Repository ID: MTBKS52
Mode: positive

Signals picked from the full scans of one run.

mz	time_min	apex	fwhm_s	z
628.578	17.40	4.8e1	9	-
823.544	17.40	4.7e1	7	-
598.613	17.40	3.2e1	7	-
686.208	17.40	3.0e1	6	-
640.575	17.40	2.6e1	3	-
495.457	17.40	1.9e1	5	-
511.505	17.40	1.7e1	5	-
391.282	17.40	1.2e1	4	-
684.201	17.41	4.5e1	7	-
535.485	17.41	3.3e1	4	-
699.212	17.41	2.6e1	4	-
1027.576	17.41	2.4e1	6	-
802.782	17.41	2.4e1	3	-
484.487	17.41	1.8e1	4	-
609.610	17.42	5.8e1	5	-
614.553	17.42	4.8e1	9	-
577.537	17.42	4.6e1	4	-
698.221	17.42	4.5e1	7	1
561.513	17.42	3.6e1	12	-
401.938	17.42	3.4e1	9	-
587.532	17.42	3.2e1	2	-
520.480	17.42	3.1e1	4	-
541.554	17.42	2.7e1	5	-
498.501	17.42	2.4e1	4	-
699.644	17.42	2.3e1	5	-
433.329	17.42	2.0e1	7	-
841.796	17.42	1.9e1	3	-
571.594	17.42	1.6e1	7	-
686.649	17.43	4.4e1	10	-
657.592	17.43	3.7e1	10	-
615.545	17.43	3.6e1	3	-
455.305	17.43	3.3e1	4	-
547.496	17.43	3.0e1	10	-
537.914	17.43	2.3e1	8	-
673.883	17.43	2.2e1	5	-
513.521	17.43	1.8e1	5	-
362.927	17.44	4.8e1	14	-
661.631	17.44	4.2e1	7	-
539.535	17.44	4.1e1	8	-
535.498	17.44	2.8e1	6	-
